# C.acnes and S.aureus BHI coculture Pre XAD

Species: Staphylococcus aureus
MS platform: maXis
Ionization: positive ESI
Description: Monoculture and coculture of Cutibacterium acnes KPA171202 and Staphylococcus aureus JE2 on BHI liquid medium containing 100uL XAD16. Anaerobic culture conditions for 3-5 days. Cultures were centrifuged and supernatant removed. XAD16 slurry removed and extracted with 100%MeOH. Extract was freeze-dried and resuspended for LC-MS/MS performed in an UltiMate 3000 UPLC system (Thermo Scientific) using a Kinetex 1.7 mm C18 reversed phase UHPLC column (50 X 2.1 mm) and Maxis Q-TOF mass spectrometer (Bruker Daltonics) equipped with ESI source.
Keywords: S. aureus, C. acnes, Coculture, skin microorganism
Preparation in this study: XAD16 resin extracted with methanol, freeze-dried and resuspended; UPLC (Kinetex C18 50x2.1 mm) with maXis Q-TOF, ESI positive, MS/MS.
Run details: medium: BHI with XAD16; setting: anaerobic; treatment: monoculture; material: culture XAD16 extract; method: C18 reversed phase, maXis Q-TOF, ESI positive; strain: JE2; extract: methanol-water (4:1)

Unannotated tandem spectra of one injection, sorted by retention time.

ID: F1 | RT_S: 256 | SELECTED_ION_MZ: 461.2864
110.071: 51
111.075: 4
129.103: 2
136.075: 3
138.066: 5
178.134: 35
179.135: 3
183.149: 9
206.127: 9
211.144: 5
223.155: 100
224.158: 11
234.125: 3
251.150: 51
252.152: 8
330.190: 5
461.286: 3
END

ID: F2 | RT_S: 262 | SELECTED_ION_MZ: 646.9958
120.081: 20
212.140: 13
226.119: 25
230.113: 91
266.125: 20
323.171: 25
331.161: 36
363.178: 16
395.229: 13
419.720: 24
428.213: 100
429.216: 24
468.245: 17
558.291: 13
607.823: 13
616.829: 21
617.330: 15
628.293: 16
END

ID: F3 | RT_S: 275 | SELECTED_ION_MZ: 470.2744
127.086: 7
155.081: 13
183.149: 5
229.154: 100
230.158: 11
240.158: 4
245.128: 6
254.152: 5
342.203: 11
342.705: 4
382.256: 4
390.730: 4
393.226: 4
404.728: 4
410.251: 14
427.277: 3
439.278: 4
467.273: 9
END

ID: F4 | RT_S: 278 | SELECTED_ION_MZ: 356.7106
141.101: 14
152.082: 9
153.102: 16
180.077: 11
181.097: 17
183.124: 26
197.103: 13
199.179: 9
212.150: 12
217.133: 20
223.118: 30
229.154: 82
230.157: 11
240.145: 100
241.147: 12
300.169: 12
320.170: 11
337.198: 20
END

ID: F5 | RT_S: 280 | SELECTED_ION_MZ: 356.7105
141.102: 21
152.081: 12
153.102: 24
180.077: 12
181.098: 18
183.123: 27
183.150: 13
197.103: 15
199.180: 34
212.151: 12
217.132: 23
223.119: 33
229.154: 92
240.145: 100
241.147: 13
300.170: 12
320.172: 12
337.199: 18
END

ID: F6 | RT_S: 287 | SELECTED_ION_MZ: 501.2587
133.061: 6
136.075: 9
155.081: 16
183.149: 19
213.087: 23
217.133: 8
230.113: 100
231.116: 10
233.128: 12
240.171: 6
245.127: 9
252.134: 12
261.123: 13
301.190: 6
337.223: 27
365.217: 13
399.204: 5
408.191: 7
END

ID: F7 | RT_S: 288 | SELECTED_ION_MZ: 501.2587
120.081: 6
133.061: 9
136.075: 9
155.082: 21
173.129: 7
183.149: 19
213.087: 22
217.133: 10
229.154: 12
230.113: 100
231.116: 10
233.128: 11
245.127: 8
252.134: 13
261.123: 13
301.191: 7
337.223: 24
365.219: 11
END

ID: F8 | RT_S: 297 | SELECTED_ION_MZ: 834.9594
136.075: 29
169.133: 13
181.097: 20
197.129: 12
229.154: 97
275.102: 15
292.129: 84
293.132: 12
377.181: 13
421.172: 78
422.174: 15
617.293: 13
624.875: 34
625.377: 22
686.399: 12
689.400: 12
730.375: 27
834.958: 100
END

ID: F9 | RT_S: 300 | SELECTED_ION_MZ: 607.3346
136.076: 7
155.081: 4
183.149: 7
185.165: 10
213.087: 12
213.160: 12
217.133: 6
230.113: 100
231.116: 12
245.128: 6
252.134: 5
337.223: 19
338.226: 4
365.218: 16
366.221: 4
376.223: 4
399.201: 5
594.325: 8
END

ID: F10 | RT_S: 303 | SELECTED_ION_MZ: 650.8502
173.128: 11
183.149: 6
201.123: 25
213.087: 10
217.133: 4
230.113: 100
231.116: 11
245.127: 5
300.191: 23
301.194: 5
337.223: 19
338.226: 4
365.218: 19
366.221: 4
463.254: 4
594.324: 14
595.326: 5
609.338: 10
END

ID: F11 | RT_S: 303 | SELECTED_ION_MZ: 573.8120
171.149: 63
172.152: 8
199.107: 8
199.144: 30
215.138: 22
217.132: 14
227.103: 11
229.154: 9
245.128: 11
342.181: 8
344.181: 19
425.211: 9
426.216: 31
426.718: 13
455.262: 11
474.743: 100
475.245: 60
475.746: 17
END

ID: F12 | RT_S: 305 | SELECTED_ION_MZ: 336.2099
98.060: 6
120.080: 100
121.083: 8
126.055: 17
132.101: 11
167.118: 19
169.133: 9
171.149: 43
172.153: 7
195.112: 43
197.128: 16
199.143: 44
217.133: 40
245.128: 17
279.169: 13
294.181: 17
296.197: 14
314.185: 9
END

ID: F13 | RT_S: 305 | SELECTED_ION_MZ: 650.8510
173.128: 8
183.149: 8
201.123: 29
211.143: 6
213.087: 9
217.132: 5
229.153: 8
230.113: 100
231.116: 9
244.128: 8
245.127: 6
300.192: 20
337.223: 23
365.219: 18
463.255: 5
594.323: 12
595.326: 5
609.341: 10
END

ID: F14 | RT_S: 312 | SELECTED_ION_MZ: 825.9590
199.107: 7
227.102: 23
230.113: 15
296.197: 11
331.161: 13
344.181: 100
345.184: 17
395.265: 11
430.229: 7
496.313: 8
583.323: 38
584.326: 12
608.339: 8
626.350: 19
707.407: 27
708.404: 13
725.418: 65
726.421: 26
END

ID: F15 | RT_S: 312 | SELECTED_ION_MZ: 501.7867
120.081: 7
127.087: 6
136.076: 26
155.082: 21
183.149: 7
185.165: 46
213.159: 28
217.133: 34
229.155: 100
230.157: 13
233.128: 10
245.128: 31
261.124: 14
286.176: 24
383.228: 41
384.232: 8
399.203: 15
408.192: 7
END

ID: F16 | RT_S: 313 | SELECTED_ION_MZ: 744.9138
169.133: 40
197.128: 11
229.154: 100
230.157: 13
338.134: 33
409.208: 38
410.212: 8
437.202: 70
438.206: 16
526.817: 8
527.317: 5
550.286: 24
551.290: 7
607.308: 11
624.877: 15
625.377: 15
686.397: 12
687.399: 6
END

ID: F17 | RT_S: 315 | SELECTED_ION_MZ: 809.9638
200.139: 3
228.134: 2
263.138: 15
264.142: 2
360.191: 100
361.194: 23
362.197: 3
459.258: 4
638.350: 3
END

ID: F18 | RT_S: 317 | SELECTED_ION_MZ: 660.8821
169.133: 9
197.127: 21
199.107: 22
227.102: 48
229.118: 15
245.113: 23
247.130: 9
296.195: 36
326.170: 7
342.180: 16
344.180: 100
345.183: 17
395.263: 15
455.263: 18
472.290: 7
492.318: 7
583.322: 36
584.325: 11
END

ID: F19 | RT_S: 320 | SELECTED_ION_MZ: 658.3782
197.128: 6
211.143: 8
217.133: 7
227.103: 7
245.114: 100
246.117: 12
296.198: 6
342.181: 16
344.182: 9
427.269: 7
455.265: 18
472.291: 9
486.271: 6
555.330: 6
583.322: 37
584.326: 13
638.352: 7
655.388: 6
END

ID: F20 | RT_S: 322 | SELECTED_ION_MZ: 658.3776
120.081: 5
195.112: 5
197.128: 6
211.144: 8
217.132: 6
227.103: 5
245.113: 100
246.116: 11
296.196: 5
342.181: 16
427.268: 7
455.264: 17
472.291: 7
486.268: 6
583.323: 32
584.323: 12
638.347: 6
655.387: 7
END

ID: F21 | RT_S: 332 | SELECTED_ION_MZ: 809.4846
229.153: 2
245.127: 2
279.171: 2
342.182: 6
360.191: 3
376.222: 6
473.276: 100
474.278: 28
475.281: 5
572.342: 5
573.349: 2
638.351: 3
751.434: 4
END

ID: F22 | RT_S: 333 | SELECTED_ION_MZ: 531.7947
155.083: 4
169.133: 11
183.113: 14
183.149: 6
195.113: 5
197.127: 7
211.142: 7
215.139: 100
216.143: 11
229.155: 25
230.114: 5
272.160: 12
275.174: 6
308.196: 10
312.188: 5
391.236: 5
409.241: 10
426.270: 7
END

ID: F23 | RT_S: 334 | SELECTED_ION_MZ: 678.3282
167.080: 6
185.093: 6
199.071: 17
212.103: 15
229.154: 100
230.158: 13
244.130: 7
270.109: 12
309.145: 5
314.149: 7
343.199: 5
436.183: 5
440.251: 25
516.209: 7
534.221: 23
535.225: 7
647.304: 13
648.308: 5
END

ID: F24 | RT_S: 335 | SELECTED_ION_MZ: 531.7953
116.070: 5
155.081: 7
169.133: 9
183.113: 18
183.148: 7
195.113: 6
215.139: 100
216.142: 13
229.153: 33
230.112: 6
272.160: 7
275.175: 6
308.197: 14
312.191: 6
391.231: 8
409.242: 7
426.272: 7
440.252: 6
END

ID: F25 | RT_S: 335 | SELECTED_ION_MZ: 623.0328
263.106: 4
289.943: 6
331.953: 13
351.961: 6
353.958: 4
393.971: 21
395.966: 4
413.978: 12
415.973: 12
455.988: 17
457.984: 6
475.994: 20
477.990: 39
540.007: 98
541.012: 10
558.016: 31
559.020: 4
623.032: 100
END

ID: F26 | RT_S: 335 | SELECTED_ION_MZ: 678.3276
167.083: 7
183.148: 6
185.092: 6
199.071: 21
212.103: 19
229.155: 100
230.112: 5
230.158: 12
244.128: 8
270.108: 9
314.150: 6
343.198: 5
440.250: 19
516.207: 7
534.219: 26
535.222: 6
647.303: 11
648.303: 5
END

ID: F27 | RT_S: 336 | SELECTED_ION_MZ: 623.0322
287.947: 5
289.943: 7
290.928: 5
331.955: 10
351.959: 9
393.970: 20
413.978: 14
415.972: 12
455.987: 19
457.985: 7
475.995: 20
477.989: 35
478.987: 5
540.006: 100
541.011: 12
558.016: 31
559.019: 4
623.031: 94
END

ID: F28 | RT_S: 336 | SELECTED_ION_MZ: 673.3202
130.050: 3
147.077: 15
183.149: 3
197.127: 2
217.132: 2
226.120: 3
227.103: 8
229.155: 4
244.129: 100
245.131: 12
267.134: 23
268.139: 4
341.182: 2
473.275: 5
670.408: 3
END

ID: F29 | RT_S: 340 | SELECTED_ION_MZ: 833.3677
136.075: 9
185.090: 8
197.126: 4
225.122: 6
226.117: 3
229.154: 8
242.113: 3
260.123: 100
261.126: 11
326.203: 6
340.149: 29
341.152: 4
383.190: 18
411.186: 43
412.189: 10
423.187: 4
546.253: 3
574.248: 9
END

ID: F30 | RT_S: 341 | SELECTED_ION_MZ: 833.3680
136.076: 17
185.092: 9
225.123: 9
229.155: 16
244.128: 8
245.117: 7
260.124: 100
261.127: 14
263.138: 5
326.208: 10
340.149: 45
341.152: 6
383.190: 18
411.187: 47
412.191: 11
423.186: 8
546.254: 6
574.250: 9
END

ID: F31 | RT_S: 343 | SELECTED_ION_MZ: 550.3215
120.079: 13
144.102: 10
181.097: 9
183.149: 22
209.092: 10
211.142: 7
217.132: 13
226.119: 16
227.103: 8
229.154: 100
230.113: 10
230.158: 15
245.115: 30
326.206: 7
342.180: 15
342.239: 8
344.179: 6
455.267: 7
END

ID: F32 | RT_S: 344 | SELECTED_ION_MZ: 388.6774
106.050: 4
119.050: 3
129.065: 4
136.075: 61
137.078: 7
159.076: 7
185.094: 10
197.128: 100
198.130: 8
203.102: 91
204.105: 7
225.122: 48
226.127: 3
229.118: 7
312.152: 5
340.149: 51
341.154: 10
383.197: 4
END

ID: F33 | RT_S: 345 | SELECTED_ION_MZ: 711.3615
195.110: 6
212.137: 10
226.117: 11
278.150: 9
296.159: 6
323.171: 17
331.160: 22
419.229: 7
428.213: 100
429.218: 19
526.269: 8
575.284: 8
599.319: 10
617.330: 6
673.336: 17
674.337: 7
698.384: 15
699.390: 6
END

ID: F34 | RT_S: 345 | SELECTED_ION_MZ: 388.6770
119.049: 4
136.075: 72
137.079: 6
141.068: 4
159.076: 5
185.092: 10
187.071: 6
197.128: 96
198.131: 10
203.102: 100
204.106: 7
225.123: 46
226.126: 5
229.117: 6
312.154: 6
340.149: 59
341.154: 9
383.190: 5
END

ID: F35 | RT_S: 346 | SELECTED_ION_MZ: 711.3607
120.081: 6
195.111: 6
212.140: 6
226.119: 11
229.155: 7
278.149: 10
296.160: 7
323.171: 20
331.160: 27
391.234: 9
428.213: 100
429.215: 22
526.268: 9
599.319: 15
617.331: 10
673.338: 20
674.342: 8
698.386: 19
END

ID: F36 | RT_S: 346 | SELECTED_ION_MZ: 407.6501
132.102: 11
136.074: 15
197.127: 100
203.098: 18
204.136: 25
225.117: 25
247.086: 13
247.147: 20
289.158: 11
293.153: 19
294.142: 24
306.112: 15
307.163: 13
324.131: 14
341.130: 14
342.135: 20
364.133: 17
368.117: 16
END

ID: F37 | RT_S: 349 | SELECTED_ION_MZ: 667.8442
120.080: 5
147.077: 5
229.155: 6
244.129: 50
245.127: 10
268.166: 4
278.151: 9
296.160: 7
341.182: 100
342.185: 21
391.231: 7
395.225: 4
419.228: 6
488.248: 5
526.269: 9
599.317: 10
617.330: 6
645.343: 4
END

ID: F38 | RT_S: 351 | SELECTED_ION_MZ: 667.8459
120.081: 7
147.075: 8
209.090: 5
229.157: 9
244.129: 64
245.130: 11
278.149: 8
296.157: 5
341.181: 100
342.185: 18
391.235: 8
395.225: 6
419.228: 7
526.269: 6
599.315: 8
617.332: 5
665.323: 11
666.324: 5
END

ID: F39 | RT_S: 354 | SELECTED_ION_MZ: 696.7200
201.122: 13
217.119: 10
229.155: 9
244.129: 6
245.113: 100
246.117: 11
267.132: 5
314.185: 5
342.179: 12
427.269: 5
455.263: 16
456.264: 6
473.282: 13
583.322: 31
584.326: 12
585.328: 4
638.348: 8
639.355: 5
END

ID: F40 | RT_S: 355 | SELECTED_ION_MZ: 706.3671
136.076: 6
183.148: 7
213.087: 8
230.113: 100
231.116: 10
312.155: 11
337.222: 22
365.217: 26
366.220: 5
383.227: 25
399.201: 6
411.224: 39
412.226: 9
574.286: 11
581.343: 5
594.323: 18
595.324: 5
609.339: 18
END

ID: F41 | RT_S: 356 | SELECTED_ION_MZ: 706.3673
183.149: 6
213.087: 8
229.155: 5
230.113: 100
231.115: 12
252.135: 6
312.156: 10
337.221: 19
365.218: 22
383.229: 21
384.229: 7
399.203: 6
411.224: 40
412.226: 7
574.289: 9
594.324: 16
609.339: 12
610.341: 6
END

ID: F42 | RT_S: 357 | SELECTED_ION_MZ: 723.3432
183.148: 7
212.102: 23
229.154: 100
230.157: 15
280.201: 6
289.103: 17
343.194: 6
360.139: 15
379.197: 6
439.291: 13
440.249: 30
441.253: 8
516.208: 6
526.216: 5
534.219: 20
535.219: 6
647.301: 9
720.365: 7
END

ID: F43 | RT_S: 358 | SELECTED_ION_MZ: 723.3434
146.082: 7
183.149: 6
212.102: 20
229.154: 100
230.158: 10
244.128: 8
289.104: 22
343.197: 8
360.139: 17
439.291: 8
440.249: 24
441.251: 8
516.210: 6
534.219: 18
535.222: 5
647.306: 7
720.357: 11
721.360: 6
END

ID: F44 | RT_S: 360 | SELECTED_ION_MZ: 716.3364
133.084: 7
183.148: 6
212.104: 11
217.122: 7
229.155: 100
230.113: 15
244.130: 10
247.092: 6
266.152: 9
275.086: 18
346.124: 11
384.207: 9
440.250: 18
441.250: 6
461.286: 6
473.274: 19
474.281: 6
534.215: 10
END

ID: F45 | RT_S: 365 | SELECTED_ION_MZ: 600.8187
136.076: 11
155.080: 9
183.150: 12
211.143: 19
217.133: 22
229.154: 93
245.129: 23
247.118: 20
275.114: 17
286.176: 26
312.155: 18
337.223: 8
360.192: 10
383.229: 100
384.229: 22
399.203: 11
411.223: 25
530.298: 8
END

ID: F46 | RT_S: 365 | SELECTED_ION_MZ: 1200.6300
229.153: 13
245.128: 3
286.176: 3
383.228: 100
384.231: 17
385.234: 2
399.201: 9
411.225: 18
412.228: 3
530.294: 3
574.286: 19
575.284: 6
627.349: 56
628.354: 21
629.360: 6
790.411: 11
791.417: 6
818.408: 5
END

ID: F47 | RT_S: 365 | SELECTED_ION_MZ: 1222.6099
229.152: 4
230.110: 4
245.109: 6
341.178: 4
344.185: 3
376.187: 5
383.233: 8
384.238: 4
440.250: 9
583.330: 3
627.344: 8
628.361: 6
629.353: 3
685.400: 3
686.389: 3
769.358: 5
827.422: 4
1222.608: 100
END

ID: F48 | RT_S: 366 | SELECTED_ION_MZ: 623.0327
287.947: 5
289.943: 7
290.927: 5
331.953: 12
351.959: 7
353.953: 5
393.969: 24
395.966: 5
413.975: 16
415.973: 14
455.987: 20
457.983: 6
475.994: 20
477.990: 39
540.005: 100
541.008: 12
558.017: 35
623.031: 95
END

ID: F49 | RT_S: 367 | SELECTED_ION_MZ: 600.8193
133.086: 24
177.111: 19
183.150: 38
211.144: 60
217.133: 25
229.155: 100
245.138: 75
247.119: 47
263.138: 21
273.132: 21
275.114: 44
312.155: 28
326.207: 41
360.192: 53
372.168: 22
383.228: 97
384.230: 21
411.226: 23
END

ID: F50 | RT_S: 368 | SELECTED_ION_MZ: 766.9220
169.133: 15
227.102: 26
310.140: 20
342.181: 10
344.181: 99
345.185: 19
381.212: 30
409.208: 83
410.210: 18
455.264: 14
480.281: 22
508.276: 100
509.278: 30
583.323: 73
584.326: 21
607.342: 37
608.350: 12
682.388: 9
END

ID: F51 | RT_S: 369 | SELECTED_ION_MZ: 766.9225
169.134: 16
227.102: 32
296.194: 9
310.140: 14
342.180: 14
344.181: 100
345.185: 14
381.212: 32
409.207: 83
410.210: 16
455.266: 19
480.279: 29
508.275: 99
509.279: 30
583.321: 71
584.325: 26
607.342: 36
608.349: 13
END

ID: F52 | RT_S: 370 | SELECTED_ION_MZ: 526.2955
120.084: 22
133.085: 23
177.110: 12
188.069: 19
195.112: 10
197.126: 12
197.163: 17
225.156: 13
229.154: 14
245.112: 100
255.112: 11
342.184: 30
358.210: 10
410.167: 28
411.179: 12
455.261: 34
523.253: 25
524.257: 22
END

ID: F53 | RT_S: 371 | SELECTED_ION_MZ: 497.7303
116.070: 100
120.079: 17
136.075: 61
229.153: 46
230.077: 16
233.128: 68
244.092: 32
248.089: 31
261.126: 26
262.104: 20
279.133: 26
331.123: 27
359.118: 59
360.120: 15
391.155: 15
427.186: 19
461.167: 20
478.196: 18
END

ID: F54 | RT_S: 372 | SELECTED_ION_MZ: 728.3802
169.133: 28
197.127: 14
229.156: 34
245.114: 100
268.205: 11
292.133: 10
296.200: 21
310.140: 19
381.211: 31
409.208: 95
410.208: 21
440.252: 10
480.283: 16
508.279: 55
509.280: 17
583.328: 15
607.353: 17
629.327: 11
END

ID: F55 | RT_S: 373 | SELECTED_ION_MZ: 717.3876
169.133: 16
245.113: 100
246.117: 11
310.140: 13
342.181: 10
381.213: 24
409.208: 47
410.212: 11
455.264: 12
472.291: 7
480.280: 11
508.276: 46
509.278: 15
555.327: 6
583.323: 46
584.328: 16
607.344: 12
682.393: 6
END

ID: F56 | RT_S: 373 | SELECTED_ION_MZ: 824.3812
212.104: 29
213.086: 13
217.082: 10
229.154: 100
230.159: 14
284.124: 13
288.119: 10
344.182: 12
376.149: 9
440.249: 63
441.250: 18
473.166: 19
491.177: 45
492.181: 16
534.218: 25
562.216: 30
563.218: 14
647.299: 14
END

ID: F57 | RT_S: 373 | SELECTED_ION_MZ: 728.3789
169.134: 21
197.129: 16
211.143: 12
215.137: 12
229.154: 57
230.158: 11
244.128: 15
245.113: 100
246.119: 21
381.213: 28
409.206: 65
410.213: 17
480.281: 12
508.275: 48
509.277: 12
583.323: 24
607.343: 17
629.329: 12
END

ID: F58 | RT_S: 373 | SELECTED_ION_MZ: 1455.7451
204.093: 9
230.159: 9
327.213: 7
366.137: 7
440.257: 15
473.273: 7
583.317: 28
584.320: 13
608.345: 9
643.336: 7
704.384: 7
827.428: 27
828.432: 22
829.428: 15
995.464: 9
1099.581: 6
1433.790: 10
1455.740: 100
END

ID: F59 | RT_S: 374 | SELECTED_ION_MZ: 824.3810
212.103: 26
217.081: 12
229.154: 100
230.157: 17
275.102: 8
288.117: 12
376.151: 17
440.248: 52
441.256: 13
473.165: 18
491.176: 56
492.180: 13
516.209: 7
534.218: 23
562.214: 34
563.219: 10
647.302: 14
648.305: 7
END

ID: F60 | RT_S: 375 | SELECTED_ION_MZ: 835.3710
212.101: 17
217.084: 11
229.154: 100
244.126: 11
245.113: 62
360.187: 10
406.226: 10
440.251: 35
452.183: 13
462.235: 14
473.168: 14
491.172: 27
492.180: 10
534.224: 14
562.213: 16
583.320: 13
584.193: 19
638.342: 13
END

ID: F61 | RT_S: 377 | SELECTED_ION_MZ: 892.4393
205.097: 20
211.142: 10
215.140: 11
222.125: 100
223.127: 14
229.156: 17
244.128: 15
245.114: 31
247.128: 11
250.116: 72
284.125: 40
344.181: 15
397.207: 43
428.209: 11
468.283: 11
496.277: 38
643.328: 96
644.329: 21
END

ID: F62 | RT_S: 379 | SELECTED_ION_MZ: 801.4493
133.084: 5
177.110: 6
229.153: 14
230.113: 6
244.130: 11
245.116: 9
263.140: 23
308.192: 8
344.180: 11
360.190: 100
361.198: 26
362.201: 7
412.176: 9
496.308: 5
537.306: 6
638.348: 12
799.460: 21
799.490: 20
END

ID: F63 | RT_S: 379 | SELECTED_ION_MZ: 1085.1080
227.101: 10
308.194: 6
344.182: 100
345.183: 15
376.185: 6
409.244: 6
472.244: 9
519.292: 6
537.302: 6
583.323: 23
584.327: 7
638.347: 11
848.451: 9
849.460: 7
926.496: 28
927.505: 16
928.495: 5
1032.612: 10
END

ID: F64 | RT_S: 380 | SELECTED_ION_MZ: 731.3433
120.083: 12
133.085: 43
147.101: 17
177.111: 20
212.103: 26
221.134: 13
227.104: 13
229.154: 100
230.119: 19
244.127: 13
245.112: 48
296.195: 11
343.193: 13
344.182: 21
376.135: 26
440.248: 40
534.215: 22
583.320: 13
END

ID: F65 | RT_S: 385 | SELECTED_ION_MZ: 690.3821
133.086: 19
177.109: 11
212.103: 14
227.066: 19
229.155: 52
244.130: 9
245.113: 100
246.117: 10
298.102: 8
308.195: 6
342.182: 13
406.196: 19
440.248: 15
455.266: 15
472.295: 9
583.326: 24
584.329: 12
638.350: 17
END

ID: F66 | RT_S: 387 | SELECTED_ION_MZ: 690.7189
133.086: 38
177.111: 17
221.139: 10
227.065: 23
229.155: 45
245.113: 100
246.117: 14
342.180: 12
406.194: 19
440.250: 8
455.264: 17
472.293: 10
534.222: 12
583.323: 30
584.331: 8
620.345: 7
638.350: 19
639.353: 9
END

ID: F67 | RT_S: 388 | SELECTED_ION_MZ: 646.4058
133.086: 100
173.118: 14
175.097: 17
177.112: 79
188.104: 11
191.128: 22
199.092: 14
215.139: 16
221.138: 17
229.156: 17
244.126: 14
245.113: 16
255.111: 11
283.109: 12
406.194: 26
451.244: 11
551.254: 11
644.009: 15
END

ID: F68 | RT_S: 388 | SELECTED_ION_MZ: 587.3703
133.086: 100
147.100: 20
177.113: 76
183.149: 51
205.140: 20
211.144: 61
221.138: 23
227.104: 26
229.152: 41
231.122: 96
232.126: 30
259.119: 67
260.118: 22
264.136: 17
326.205: 19
344.181: 20
474.745: 20
558.013: 25
END

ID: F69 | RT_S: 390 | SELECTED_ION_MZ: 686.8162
120.080: 20
133.086: 26
167.078: 8
177.112: 26
191.127: 8
212.102: 26
215.135: 11
229.155: 100
230.114: 10
230.149: 8
244.128: 21
245.116: 17
263.134: 10
440.251: 19
453.163: 8
534.217: 9
583.330: 11
600.227: 10
END

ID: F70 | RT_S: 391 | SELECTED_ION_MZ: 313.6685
110.062: 2
116.071: 9
146.060: 3
178.064: 8
179.062: 3
188.047: 3
205.071: 5
206.056: 33
207.059: 2
217.072: 4
239.087: 3
269.191: 2
273.135: 100
274.134: 19
275.143: 4
295.110: 4
301.129: 21
302.130: 3
END

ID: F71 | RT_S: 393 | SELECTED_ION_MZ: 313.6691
116.072: 18
178.062: 16
179.064: 3
188.049: 5
206.057: 39
207.060: 8
211.140: 2
227.121: 3
231.106: 3
238.101: 3
255.116: 3
271.140: 2
273.135: 100
274.138: 14
275.142: 4
295.109: 3
301.128: 17
302.130: 8
END

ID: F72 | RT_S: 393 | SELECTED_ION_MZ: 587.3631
129.089: 11
133.085: 100
146.094: 16
153.100: 14
168.106: 13
173.115: 11
175.097: 17
177.111: 73
191.128: 20
195.117: 12
211.141: 24
213.106: 15
221.137: 17
229.155: 17
231.119: 12
244.131: 16
363.203: 12
558.014: 16
END

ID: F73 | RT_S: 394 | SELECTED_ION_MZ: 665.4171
101.060: 12
117.092: 13
129.093: 12
131.088: 14
133.086: 100
146.094: 17
147.101: 20
173.101: 13
173.119: 13
177.112: 83
191.128: 20
195.115: 14
221.138: 24
229.156: 15
235.153: 13
239.148: 10
244.128: 14
245.119: 12
END

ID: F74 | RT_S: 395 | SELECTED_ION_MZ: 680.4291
129.091: 15
131.069: 11
133.086: 100
147.101: 17
173.113: 10
177.111: 65
180.103: 12
191.128: 22
199.093: 10
215.135: 10
221.139: 26
229.154: 17
235.152: 12
244.131: 12
245.113: 12
283.175: 14
323.205: 11
622.041: 14
END
